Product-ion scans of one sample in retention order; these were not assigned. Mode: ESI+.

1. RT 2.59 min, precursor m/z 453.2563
{111.043=71, 147.111=73, 199.113=76, 205.094=70, 239.090=78, 265.126=87, 267.158=78, 283.103=76, 325.080=100, 350.040=84, 359.062=92, 386.131=81, 442.715=89, 445.747=73}

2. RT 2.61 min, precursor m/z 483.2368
{108.953=100, 133.052=70, 172.133=72, 176.029=69, 196.084=76, 196.103=76, 225.082=70, 309.111=79, 316.127=70, 375.174=87, 426.055=89, 434.770=80, 452.465=76, 467.152=77}

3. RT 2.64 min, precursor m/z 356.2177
{108.945=73, 111.078=70, 142.072=76, 152.042=67, 179.023=75, 219.127=73, 239.059=70, 287.175=100, 289.233=67, 313.207=76, 315.119=81, 319.166=70, 326.812=78, 345.194=79}

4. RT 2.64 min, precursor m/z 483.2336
{137.041=39, 137.058=100, 159.050=39, 194.073=69, 195.073=39, 203.069=37, 205.034=39, 208.085=34, 241.100=45, 257.084=36, 315.124=93, 316.127=43, 426.248=41, 468.689=40}

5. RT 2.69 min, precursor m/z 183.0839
{77.972=25, 95.049=24, 123.046=100, 125.027=25, 125.055=28, 139.066=31, 141.050=28, 141.957=64, 155.070=63, 156.073=29, 159.038=24, 160.055=26, 167.177=26, 181.170=29}

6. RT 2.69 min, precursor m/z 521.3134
{98.096=79, 120.083=74, 250.919=84, 278.106=100, 306.088=76, 307.111=73, 315.285=87, 339.073=70, 390.082=70, 422.661=79, 459.273=81, 490.556=77, 518.272=77, 518.607=74}

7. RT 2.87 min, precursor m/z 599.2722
{132.053=79, 181.087=76, 251.134=77, 255.173=62, 259.105=74, 281.092=100, 299.147=64, 364.194=66, 367.112=62, 405.180=95, 423.196=69, 435.171=64, 529.096=90, 533.541=64}

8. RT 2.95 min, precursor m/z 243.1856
{95.051=66, 97.100=65, 125.092=100, 147.044=64, 171.098=65, 188.042=64, 191.108=64, 197.077=73, 198.092=68, 206.996=62, 207.096=64, 207.139=64, 209.123=78, 221.109=70}

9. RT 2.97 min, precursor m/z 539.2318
{151.044=79, 155.120=42, 181.049=100, 183.028=52, 197.087=67, 198.078=64, 219.101=95, 267.147=63, 343.105=59, 375.146=53, 490.891=45, 507.353=41, 535.009=61, 537.177=68}

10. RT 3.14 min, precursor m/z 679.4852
{135.024=41, 221.138=85, 222.141=71, 232.101=40, 309.193=61, 353.215=100, 354.158=41, 500.095=43, 618.753=38, 642.130=43, 644.957=44, 648.363=45, 651.904=44, 677.929=41}

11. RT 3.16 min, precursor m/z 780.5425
{129.101=100, 335.206=89, 401.119=73, 467.169=60, 504.573=71, 533.113=56, 583.338=60, 646.368=57, 675.155=57, 681.909=57, 723.435=66, 763.439=77, 764.429=82, 776.777=58}

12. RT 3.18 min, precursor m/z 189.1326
{105.067=23, 120.079=24, 121.979=34, 125.098=56, 135.080=38, 143.108=23, 146.099=29, 153.091=26, 160.061=27, 167.996=30, 170.014=19, 171.101=100, 172.104=38, 187.105=33}

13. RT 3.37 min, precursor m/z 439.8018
{144.074=75, 177.112=57, 188.102=53, 199.123=28, 210.115=59, 232.127=61, 265.159=41, 276.155=39, 386.228=27, 428.262=100, 428.765=73, 429.259=47, 436.773=60, 437.274=58}

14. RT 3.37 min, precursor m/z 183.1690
{97.973=75, 111.078=56, 123.078=38, 124.113=63, 137.025=46, 139.076=30, 141.963=46, 156.137=100, 156.994=47, 163.946=55, 165.089=46, 181.052=44, 181.111=50}

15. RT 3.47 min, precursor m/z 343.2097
{75.094=93, 131.056=100, 141.075=83, 187.078=87, 240.057=74, 241.051=75, 265.133=75, 269.074=77, 274.797=75, 284.148=78, 286.030=74, 310.087=93, 320.689=81, 323.228=78}

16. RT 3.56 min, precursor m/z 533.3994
{133.086=64, 177.111=37, 210.111=23, 221.140=23, 243.159=27, 265.163=24, 508.573=24, 521.966=24, 524.825=100, 525.319=63, 527.302=33, 527.810=49, 528.305=42, 530.228=24}

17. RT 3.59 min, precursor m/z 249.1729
{82.022=64, 123.113=57, 128.055=9, 130.995=89, 155.040=52, 158.140=36, 177.874=45, 189.012=52, 190.990=80, 202.002=82, 216.130=80, 247.135=100}

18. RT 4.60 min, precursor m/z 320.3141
{102.057=37, 121.068=49, 188.126=40, 205.013=33, 211.084=31, 220.130=28, 226.080=28, 238.118=39, 249.147=25, 260.021=30, 286.204=32, 293.116=28, 302.269=100, 318.145=22}

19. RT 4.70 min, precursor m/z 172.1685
{111.031=100, 115.040=62, 128.102=88, 137.094=71, 142.045=69, 155.107=59}

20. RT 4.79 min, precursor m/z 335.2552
{97.101=100, 151.008=67, 159.113=96, 167.144=79, 183.025=68, 183.111=70, 201.233=81, 207.064=68, 229.990=70, 245.074=75, 245.115=86, 247.172=88, 248.046=100, 333.166=68}

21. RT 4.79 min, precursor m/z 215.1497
{105.054=77, 158.987=53, 160.131=72, 167.919=77, 174.992=100, 188.966=40, 193.975=53, 200.055=63, 201.112=95}

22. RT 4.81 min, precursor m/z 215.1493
{75.090=17, 106.052=100, 111.118=64, 143.074=83, 156.954=55, 194.088=77, 203.092=96, 213.130=40}

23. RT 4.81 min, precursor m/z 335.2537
{190.100=84, 199.060=57, 209.117=52, 233.212=63, 234.176=68, 245.031=79, 245.133=61, 250.030=52, 255.179=55, 259.101=77, 312.383=69, 316.285=53, 329.266=53, 333.202=100}

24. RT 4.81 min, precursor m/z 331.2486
{107.084=52, 119.027=48, 131.916=70, 141.101=47, 167.069=54, 171.098=75, 237.158=48, 259.024=57, 286.140=64, 293.222=71, 297.219=53, 299.195=49, 313.202=100, 314.207=50}

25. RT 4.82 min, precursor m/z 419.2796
{155.097=40, 199.124=40, 206.089=45, 226.098=49, 243.147=46, 287.134=40, 326.970=49, 355.173=42, 360.689=48, 387.226=54, 403.299=59, 416.428=43, 417.261=67, 419.279=100}

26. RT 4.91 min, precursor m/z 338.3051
{105.069=62, 137.102=90, 178.108=77, 181.119=62, 218.003=78, 221.099=93, 229.200=100, 275.166=87, 277.217=73, 288.150=77, 289.937=67, 307.169=85, 321.198=65, 328.162=77}

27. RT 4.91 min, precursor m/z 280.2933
{105.069=56, 108.080=44, 109.100=60, 125.097=56, 130.076=49, 139.082=50, 161.127=56, 191.061=49, 221.028=100, 231.059=54, 245.183=49, 263.179=48, 277.174=50, 278.198=66}

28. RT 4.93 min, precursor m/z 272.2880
{125.102=9, 142.155=10, 145.076=9, 147.836=10, 149.131=10, 161.013=10, 175.109=8, 195.054=9, 224.238=11, 231.108=11, 243.171=8, 254.246=100, 255.253=28, 255.303=8}

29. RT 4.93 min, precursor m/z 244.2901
{117.088=92, 134.999=41, 151.995=84, 184.090=74, 203.075=67, 205.918=74, 227.195=69, 235.121=100, 242.127=44}

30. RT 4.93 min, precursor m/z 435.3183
{143.165=34, 168.102=30, 189.124=32, 199.149=32, 217.093=37, 221.093=30, 225.067=43, 246.147=31, 259.136=39, 348.169=31, 349.191=35, 418.266=35, 433.193=30, 433.251=100}

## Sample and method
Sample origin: Homo sapiens
Mass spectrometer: maXis
Method: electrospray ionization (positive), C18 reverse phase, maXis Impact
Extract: ethanol-water (1:1)
Clinical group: healthy
Material: skin swab
Project: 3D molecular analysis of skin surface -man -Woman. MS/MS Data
